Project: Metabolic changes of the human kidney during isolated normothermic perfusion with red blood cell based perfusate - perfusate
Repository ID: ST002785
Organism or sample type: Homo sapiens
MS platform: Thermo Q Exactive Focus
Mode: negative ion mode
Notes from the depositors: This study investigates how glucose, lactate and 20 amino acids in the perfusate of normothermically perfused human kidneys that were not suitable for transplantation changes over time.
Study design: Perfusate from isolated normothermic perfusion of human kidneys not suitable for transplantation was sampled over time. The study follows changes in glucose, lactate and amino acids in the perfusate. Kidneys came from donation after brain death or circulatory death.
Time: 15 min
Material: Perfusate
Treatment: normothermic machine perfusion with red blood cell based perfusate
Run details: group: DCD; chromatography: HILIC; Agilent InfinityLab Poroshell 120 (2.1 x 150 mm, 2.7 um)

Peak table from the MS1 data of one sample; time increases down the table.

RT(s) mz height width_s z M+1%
645 219.051 3.3e4 9 - -
645 165.040 2.5e5 8 - -
645 135.030 2.4e5 19 - -
645 205.035 1.9e5 7 1 8
645 175.024 1.6e5 9 - -
645 138.970 1.3e5 9 - -
645 355.088 7.6e4 15 - -
645 202.012 5.2e4 4 - -
645 389.037 5.1e4 4 - -
646 551.091 8.5e4 6 1 30
646 161.009 7.4e4 7 - -
646 460.080 5.5e4 6 - -
646 187.025 5.2e4 22 - -
646 461.077 2.0e5 6 1 22
646 341.109 4.9e4 18 - -
646 161.913 4.2e4 6 - -
646 307.140 3.4e4 8 - -
646 191.019 1.8e5 13 - -
646 182.997 1.4e5 13 - -
646 238.941 9.6e4 6 - -
646 420.099 9.1e4 4 - -
646 202.035 4.0e4 7 - -
646 481.083 3.7e4 7 - -
646 112.040 3.5e4 16 - -
647 168.981 1.0e5 11 - -
647 247.039 6.0e4 7 - -
647 543.105 4.7e4 6 - -
647 560.151 7.7e4 6 - -
648 561.147 2.6e5 7 1 24
648 458.030 1.5e5 16 - -
648 553.161 1.2e5 5 1 21
648 385.095 1.0e5 21 - -
648 531.011 9.2e4 8 - -
648 294.976 4.8e4 5 - -
648 274.824 4.1e4 7 - -
648 194.915 1.5e5 7 - -
648 497.127 9.2e4 7 1 22
648 207.014 4.7e4 6 - -
648 738.197 3.2e4 9 - -
649 432.147 5.2e4 11 - -
649 384.098 3.4e4 11 - -
649 453.101 1.2e5 10 - -
649 737.194 1.1e5 9 - -
649 533.009 7.6e4 20 - -
649 455.035 3.5e4 11 - -
649 459.032 4.1e4 12 - -
650 127.051 2.7e5 12 - -
650 125.900 3.2e4 6 - -
650 131.046 1.9e5 16 - -
651 361.110 3.8e4 14 - -
652 401.129 8.6e4 18 - -
652 105.019 2.2e5 7 - -
652 139.016 1.9e5 20 - -
652 379.085 1.5e5 19 - -
652 75.009 3.9e4 18 - -
653 75.008 5.5e4 11 - -
653 112.937 1.8e5 5 - -
653 111.000 5.5e4 198 - -
653 158.009 4.2e4 12 - -
653 533.067 7.1e4 13 - -
653 75.006 4.4e4 14 - -
653 472.051 4.4e4 12 - -
653 201.077 4.2e4 13 - -
654 220.119 8.0e4 11 - -
654 725.203 6.6e4 14 - -
655 405.102 2.5e5 17 1 17
655 722.201 1.7e5 14 - -
655 711.105 7.4e4 7 - -
655 713.102 3.9e4 5 1 48
655 993.189 3.8e4 11 - -
655 122.033 3.8e4 3 - -
655 96.960 7.9e4 2 - -
656 118.999 5.6e4 18 - -
656 258.005 3.2e4 10 - -
656 306.076 4.0e4 8 - -
657 473.044 3.2e4 7 - -
657 160.025 6.6e4 12 - -
657 119.069 5.4e4 3 - -
657 140.986 3.9e4 6 - -
657 112.937 2.0e5 9 - -
657 187.061 5.9e4 19 - -
658 369.982 1.8e5 12 - -
658 357.287 7.1e4 2 - -
658 373.097 3.9e4 15 - -
658 701.003 3.2e4 8 - -
658 317.039 8.6e4 11 - -
658 329.990 3.4e4 8 - -
658 258.015 3.7e4 12 - -
659 174.497 1.5e5 11 2 22
659 696.009 2.0e5 9 - -
659 105.019 2.0e5 39 - -
659 697.007 1.9e5 9 1 48
659 368.984 1.7e5 12 - -
659 159.077 1.6e5 18 - -
659 370.979 7.6e4 10 - -
659 317.539 6.3e4 7 - -
659 119.000 5.1e4 3 - -
660 344.005 1.3e5 11 1 17
660 316.540 9.7e4 10 - -
660 139.080 8.9e4 16 - -
660 302.005 4.9e4 11 - -
660 122.032 3.4e4 4 - -
660 132.030 2.8e5 13 - -
660 635.086 1.6e5 11 1 60
660 102.056 5.0e4 11 - -
660 709.107 4.1e4 8 - -
660 147.946 3.3e4 6 - -
660 699.005 5.2e4 8 - -
661 168.027 4.7e4 7 - -
661 96.957 7.1e4 5 - -
661 175.994 6.5e4 11 - -
661 356.927 5.7e4 3 - -
661 105.001 5.4e4 11 - -
661 171.499 3.8e4 9 - -
661 634.087 1.6e5 11 - -
661 156.087 1.4e5 8 - -
661 695.011 1.1e5 9 - -
661 494.055 7.2e4 7 - -
661 293.018 5.0e4 6 - -
661 173.072 4.6e4 37 - -
661 138.074 4.2e4 9 - -
661 290.005 4.0e4 11 - -
661 228.049 3.8e4 7 - -
662 194.927 1.3e5 5 - -
662 505.101 5.7e4 7 - -
662 196.885 5.2e4 6 - -
662 119.000 4.9e4 3 - -
662 174.994 2.0e5 11 - -
662 155.078 1.5e5 10 - -
662 433.132 1.1e5 10 1 19
662 112.098 6.0e4 11 - -
662 122.032 3.6e4 3 - -
662 479.016 3.5e4 5 - -
662 282.962 3.5e4 11 - -
662 272.866 3.2e4 4 - -
663 159.095 5.3e4 9 - -
663 270.868 3.6e4 5 - -
663 445.968 7.7e4 7 - -
663 444.177 7.1e4 8 - -
664 174.937 1.8e5 11 - -
664 393.662 7.5e4 9 - -
664 446.965 7.3e4 5 - -
664 190.035 3.9e4 8 - -
664 202.035 7.8e4 12 - -
664 272.826 5.3e4 8 - -
664 88.012 4.1e4 38 - -
664 405.027 3.8e4 3 - -
664 444.970 1.5e5 5 - -
664 274.824 5.6e4 8 - -
664 291.212 3.6e4 2 - -
664 217.071 3.2e4 13 - -
665 678.038 1.2e5 5 - -
665 680.037 3.3e4 4 - -
665 156.030 4.1e4 4 - -
665 288.083 3.9e4 46 - -
665 265.148 3.9e4 17 - -
666 677.038 2.1e5 5 - -
666 679.035 1.1e5 5 - -
666 339.014 6.3e4 5 - -
666 504.035 4.7e4 2 - -
666 98.024 3.4e4 25 - -
666 263.113 3.4e4 11 - -
666 101.024 1.7e5 39 - -
666 338.016 1.4e5 5 - -
666 329.186 5.3e4 4 - -
666 161.082 3.2e4 8 - -
666 118.942 3.6e4 8 - -
666 98.964 3.3e4 9 - -
666 140.986 3.2e4 2 - -
667 174.040 2.1e5 13 - -
667 503.035 5.9e4 5 - -
667 218.067 5.4e4 12 - -
667 545.104 4.9e4 6 - -
667 151.061 3.6e4 31 - -
667 157.021 2.7e5 6 - -
667 188.056 1.4e5 13 - -
667 115.004 9.1e4 11 - -
667 661.065 5.2e4 4 1 53
667 122.022 3.7e4 19 - -
667 343.066 2.0e5 9 2 25
667 649.192 8.6e4 7 - -
667 486.060 7.8e4 5 2 44
667 166.509 7.7e4 8 - -
667 157.025 6.6e4 6 - -
667 583.173 6.4e4 12 - -
667 671.161 6.1e4 6 1 51
667 335.035 6.0e4 6 - -
667 369.060 5.6e4 11 - -
667 411.033 4.3e4 11 - -
667 338.517 4.1e4 5 - -
667 171.077 3.6e4 10 - -
668 384.045 2.1e5 12 - -
668 247.093 2.0e5 13 1 12
668 643.089 1.9e5 5 - -
668 476.083 1.5e5 6 1 23
668 159.066 1.3e5 13 - -
668 487.128 1.2e5 5 - -
668 201.025 1.1e5 8 - -
668 391.056 9.4e4 13 - -
668 600.138 6.8e4 5 - -
668 646.255 6.4e4 4 - -
668 244.001 6.4e4 11 - -
668 160.935 6.3e4 8 - -
668 203.103 5.6e4 14 - -
668 77.298 4.9e4 11 - -
668 503.535 3.9e4 6 - -
668 147.030 2.6e5 11 - -
668 165.009 1.7e5 13 2 27
668 98.956 1.4e5 11 - -
668 273.073 1.3e5 14 - -
668 186.077 1.0e5 19 - -
668 159.939 7.7e4 12 - -
668 393.043 5.3e4 13 - -
668 269.008 3.6e4 6 - -
668 321.041 1.8e5 5 2 46
668 164.510 1.7e5 12 - -
668 299.565 4.7e4 7 - -
668 187.072 4.5e4 13 - -
668 157.523 3.2e4 7 - -
668 183.991 3.2e4 3 - -
669 129.055 2.8e5 138 - -
669 115.040 2.2e5 33 - -
669 157.050 1.8e5 31 - -
669 147.066 1.3e5 20 - -
669 308.054 1.1e5 11 - -
669 494.550 9.4e4 4 2 34
669 644.091 6.6e4 5 - -
669 428.001 6.5e4 7 - -
669 487.062 4.1e4 15 - -
669 178.963 3.9e4 10 - -
669 75.008 3.9e4 5 - -
669 496.045 3.8e4 3 - -
669 88.040 8.8e4 4 - -
669 508.086 5.0e4 10 - -
669 151.040 4.4e4 212 - -
669 118.023 4.3e4 10 - -
669 356.926 3.2e4 4 - -
669 617.117 1.4e5 13 - -
669 425.016 9.4e4 13 - -
669 411.019 9.1e4 5 - -
669 294.091 8.6e4 13 - -
669 189.076 8.5e4 18 - -
669 143.071 7.6e4 133 - -
669 315.254 5.6e4 16 - -
669 165.515 5.5e4 12 - -
669 168.006 5.5e4 8 - -
669 245.114 4.8e4 7 - -
669 663.058 4.0e4 7 - -
670 392.010 1.5e5 18 - -
670 332.027 9.1e4 12 - -
670 169.976 6.7e4 12 - -
670 371.119 3.6e4 6 - -
670 290.955 4.5e4 4 - -
670 319.008 3.5e4 12 - -
671 130.948 1.4e5 17 - -
671 92.975 4.9e4 15 - -
671 96.986 3.9e4 6 - -
671 140.986 4.6e4 6 - -
671 331.528 4.0e4 11 - -
671 291.215 8.9e4 8 - -
671 122.032 5.1e4 3 - -
671 114.019 3.9e4 10 - -
671 114.934 3.3e4 18 - -
671 249.098 3.2e4 18 - -
672 358.143 5.4e4 7 - -
672 122.025 4.1e4 32 - -
672 229.083 3.9e4 12 - -
672 146.053 6.5e4 11 - -
672 124.040 6.2e4 128 - -
672 722.068 3.7e4 11 - -
672 421.041 2.2e5 16 - -
672 660.069 1.4e5 10 - -
672 337.019 9.0e4 12 - -
672 329.188 8.8e4 8 - -
672 290.947 7.4e4 4 - -
672 98.967 5.1e4 13 - -
672 366.985 4.5e4 7 - -
672 515.031 3.7e4 11 - -
673 329.192 8.4e4 3 - -
673 291.219 7.6e4 4 - -
673 340.020 5.9e4 10 - -
673 119.070 5.1e4 4 - -
673 467.993 4.8e4 17 - -
673 163.025 2.3e5 31 - -
673 377.024 5.4e4 11 - -
673 164.067 5.3e4 13 - -
673 163.954 4.9e4 7 - -
673 946.144 4.2e4 10 - -
673 638.095 3.3e4 10 - -
674 494.049 2.7e5 5 - -
674 217.003 1.9e5 18 - -
674 472.573 1.4e5 10 2 41
674 721.065 1.4e5 10 - -
674 144.030 4.8e4 12 - -
674 212.005 4.7e4 9 - -
674 311.168 4.0e4 21 - -
674 301.034 3.2e4 10 - -
674 157.098 3.2e4 9 - -
674 131.035 2.6e5 12 - -
674 159.114 6.8e4 13 - -
674 311.019 9.3e4 10 - -
674 504.994 7.4e4 13 - -
674 122.033 4.9e4 7 - -
675 352.015 6.9e4 13 - -
675 285.041 3.3e4 6 - -
675 183.991 3.2e4 5 - -
675 423.038 7.1e4 14 - -
675 88.040 6.6e4 24 - -
675 119.069 5.7e4 8 - -
675 98.967 4.0e4 11 - -
676 618.112 7.3e4 12 - -
676 328.865 3.7e4 7 - -
676 308.552 3.6e4 8 - -
676 581.114 6.5e4 7 2 71
677 160.061 6.9e4 12 - -
677 386.039 4.5e4 7 - -
677 416.597 2.1e5 12 - -
678 833.194 1.2e5 8 1 27
678 349.098 8.3e4 66 1 21
678 175.036 4.8e4 11 - -
678 580.162 4.5e4 9 - -
678 646.185 4.1e4 12 - -
678 290.946 3.8e4 11 - -
678 615.174 3.6e4 29 - -
679 140.917 1.1e5 14 - -
679 140.986 4.9e4 7 - -
679 228.876 4.1e4 20 - -
679 226.072 3.2e4 13 - -
680 134.894 1.3e5 22 - -
680 154.062 1.5e5 20 - -
680 461.980 1.4e5 12 1 15
680 136.891 4.3e4 24 - -
681 168.990 4.3e4 15 - -
681 122.907 7.7e4 14 - -
681 96.977 3.3e4 13 - -
681 125.900 3.2e4 8 - -
681 668.179 4.3e4 8 - -
681 187.024 4.2e4 18 - -
682 290.077 2.9e5 11 - -
682 76.970 4.5e4 26 - -
682 420.027 3.2e4 11 - -
682 861.267 1.7e5 10 1 40
682 1007.320 8.1e4 7 1 42
682 792.241 3.6e4 9 - -
683 387.997 2.8e5 10 1 21
683 463.978 1.3e5 11 - -
683 96.976 1.2e5 20 - -
683 549.166 1.0e5 11 - -
683 418.030 1.0e5 10 - -
683 566.157 7.5e4 7 - -
683 539.138 5.6e4 9 - -
683 126.056 4.9e4 14 - -
683 458.070 3.3e4 11 - -
683 790.243 1.6e5 12 - -
683 566.190 9.0e4 10 1 21
683 134.865 8.4e4 26 - -
683 123.027 6.1e4 27 - -
683 585.164 4.8e4 9 - -
683 668.681 3.5e4 7 - -
683 168.050 9.8e4 69 - -
683 221.066 6.1e4 26 - -
683 142.979 4.0e4 15 - -
683 136.863 3.5e4 28 - -
684 119.071 4.8e4 4 - -
684 525.143 4.2e4 10 - -
684 125.024 3.3e4 19 - -
684 791.246 6.0e4 11 - -
684 318.095 4.7e4 9 - -
684 242.080 7.2e4 11 - -
684 159.078 5.0e4 3 - -
684 125.900 3.7e4 8 - -
685 110.985 8.0e4 16 - -
685 119.000 5.3e4 15 - -
685 140.986 4.8e4 2 - -
686 463.097 4.8e4 14 - -
686 190.035 3.5e4 18 - -
687 156.001 2.4e5 197 - -
687 214.048 1.3e5 12 - -
687 371.082 1.1e5 18 - -
687 210.992 5.1e4 17 - -
687 403.076 4.0e4 7 - -
687 159.077 4.0e4 4 - -
688 196.976 2.6e5 11 - -
688 348.103 1.4e5 64 - -
688 427.007 1.0e5 10 - -
688 296.037 5.0e4 11 - -
688 364.055 3.7e4 28 - -
689 158.993 1.5e5 12 - -
689 95.980 8.9e4 27 - -
689 140.986 4.2e4 3 - -
689 189.088 4.2e4 9 - -
689 225.008 3.4e4 12 - -
690 271.093 1.5e5 10 - -
690 311.086 5.8e4 9 - -
690 159.077 3.9e4 2 - -
691 202.035 7.5e4 18 - -
691 431.016 6.7e4 7 - -
691 159.077 4.3e4 2 - -
692 100.985 5.4e4 23 - -
692 272.876 3.3e4 6 - -
